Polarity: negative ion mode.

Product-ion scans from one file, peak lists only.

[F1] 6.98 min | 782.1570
top, over 50% at m/z 782.1569.

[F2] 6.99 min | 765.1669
top, over 50% at m/z 765.1660.
mid, 5 to 20% at m/z 85.0196 202.0788 599.1232 619.1298 745.1596.
low, up to 5% at m/z 579.1159.

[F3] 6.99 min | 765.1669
top, over 50% at m/z 765.1669.
mid, 5 to 20% at m/z 599.1245.

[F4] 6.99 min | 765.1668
top, over 50% at m/z 765.1669.

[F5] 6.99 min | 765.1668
top, over 50% at m/z 765.1661.
mid, 5 to 20% at m/z 85.0196 202.0788 579.1147 599.1241 619.1310 745.1582.

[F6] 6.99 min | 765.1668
top, over 50% at m/z 765.1671.
mid, 5 to 20% at m/z 599.1240.

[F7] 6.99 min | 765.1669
top, over 50% at m/z 202.0788 599.1251.

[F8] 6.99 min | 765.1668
top, over 50% at m/z 765.1664.
mid, 5 to 20% at m/z 202.0788 599.1245 619.1295.

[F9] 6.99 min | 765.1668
top, over 50% at m/z 765.1665.
mid, 5 to 20% at m/z 202.0788 599.1235 619.1296.

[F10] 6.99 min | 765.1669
top, over 50% at m/z 765.1665.
mid, 5 to 20% at m/z 85.0197 202.0788 599.1245 619.1311 745.1602.
low, up to 5% at m/z 579.1168.

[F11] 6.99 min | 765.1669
top, over 50% at m/z 765.1663.
mid, 5 to 20% at m/z 599.1238.

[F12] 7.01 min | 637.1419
top, over 50% at m/z 271.2279.
high, 20 to 50% at m/z 637.1419.
mid, 5 to 20% at m/z 272.2311.

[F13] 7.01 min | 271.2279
top, over 50% at m/z 59.0139 271.2278.
low, up to 5% at m/z 202.0788.

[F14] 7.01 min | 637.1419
top, over 50% at m/z 637.1428.
high, 20 to 50% at m/z 202.0788.

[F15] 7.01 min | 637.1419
top, over 50% at m/z 637.1427.
high, 20 to 50% at m/z 202.0788.

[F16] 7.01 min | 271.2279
top, over 50% at m/z 59.0140 271.2282.
low, up to 5% at m/z 202.0788.

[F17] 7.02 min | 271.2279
top, over 50% at m/z 59.0139 271.2280.
mid, 5 to 20% at m/z 202.0788.

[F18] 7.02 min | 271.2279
top, over 50% at m/z 59.0140 271.2281.
mid, 5 to 20% at m/z 202.0788.

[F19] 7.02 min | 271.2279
top, over 50% at m/z 271.2279.

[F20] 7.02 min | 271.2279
top, over 50% at m/z 59.0139 271.2279.
low, up to 5% at m/z 202.0788.

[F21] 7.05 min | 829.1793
top, over 50% at m/z 768.5505 829.1785.
high, 20 to 50% at m/z 279.2326 280.2363 281.2474 769.5544.
mid, 5 to 20% at m/z 202.0788 643.1285 663.1364.

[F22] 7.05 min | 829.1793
top, over 50% at m/z 829.1792.

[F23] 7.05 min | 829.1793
top, over 50% at m/z 279.2329 281.2472 768.5500.
high, 20 to 50% at m/z 280.2363 769.5541.
mid, 5 to 20% at m/z 202.0788.

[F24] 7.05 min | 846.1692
top, over 50% at m/z 846.1693.

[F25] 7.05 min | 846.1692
top, over 50% at m/z 846.1694.
mid, 5 to 20% at m/z 202.0788.

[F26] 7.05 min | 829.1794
top, over 50% at m/z 768.5555 829.1795.
high, 20 to 50% at m/z 279.2330 281.2488 769.5585.

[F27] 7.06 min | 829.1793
top, over 50% at m/z 768.5466 829.1788.
high, 20 to 50% at m/z 279.2328 280.2363 769.5506.
mid, 5 to 20% at m/z 202.0788 281.2406 643.1303 663.1353 767.5454.

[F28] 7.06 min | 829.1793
top, over 50% at m/z 768.5459 829.1790.
high, 20 to 50% at m/z 279.2328 280.2364.
mid, 5 to 20% at m/z 202.0788 281.2394 643.1302 663.1365 683.1414 767.5444 769.5480 809.1729.

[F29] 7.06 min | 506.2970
top, over 50% at m/z 506.2971.

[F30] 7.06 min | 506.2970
top, over 50% at m/z 61.9884.
high, 20 to 50% at m/z 309.2797.

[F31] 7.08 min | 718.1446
top, over 50% at m/z 701.1544 718.1447.
high, 20 to 50% at m/z 702.1573.

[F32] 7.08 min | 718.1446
top, over 50% at m/z 202.0788 718.1447.

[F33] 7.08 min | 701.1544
top, over 50% at m/z 701.1546.
mid, 5 to 20% at m/z 202.0788.

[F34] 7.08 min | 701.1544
top, over 50% at m/z 701.1539.
high, 20 to 50% at m/z 202.0788.

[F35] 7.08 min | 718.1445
top, over 50% at m/z 281.2486 282.2520.
high, 20 to 50% at m/z 718.1456.

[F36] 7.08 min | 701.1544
top, over 50% at m/z 701.1544.
mid, 5 to 20% at m/z 202.0788.

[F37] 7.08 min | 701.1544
top, over 50% at m/z 701.1548.
mid, 5 to 20% at m/z 202.0788.

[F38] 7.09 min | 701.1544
top, over 50% at m/z 701.1537.
mid, 5 to 20% at m/z 202.0788.

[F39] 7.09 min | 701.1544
top, over 50% at m/z 701.1544.

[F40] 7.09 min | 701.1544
top, over 50% at m/z 701.1544.
mid, 5 to 20% at m/z 202.0788.

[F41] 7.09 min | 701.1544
top, over 50% at m/z 701.1546.
high, 20 to 50% at m/z 202.0788.

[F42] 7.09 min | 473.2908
top, over 50% at m/z 473.2907.

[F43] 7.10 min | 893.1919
top, over 50% at m/z 893.1918.
mid, 5 to 20% at m/z 482.1567.

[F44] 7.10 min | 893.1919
top, over 50% at m/z 893.1918.

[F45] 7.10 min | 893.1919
top, over 50% at m/z 893.1926.
mid, 5 to 20% at m/z 707.1429.

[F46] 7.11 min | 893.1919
top, over 50% at m/z 687.1363 707.1426.

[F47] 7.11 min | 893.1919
top, over 50% at m/z 893.1915.
mid, 5 to 20% at m/z 687.1365 707.1432 727.1484.

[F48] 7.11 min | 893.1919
top, over 50% at m/z 893.1928 893.5438.

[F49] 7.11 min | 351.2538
top, over 50% at m/z 351.2538.

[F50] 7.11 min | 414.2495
top, over 50% at m/z 414.2495.

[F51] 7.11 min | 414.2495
top, over 50% at m/z 61.9885.
mid, 5 to 20% at m/z 202.0788.
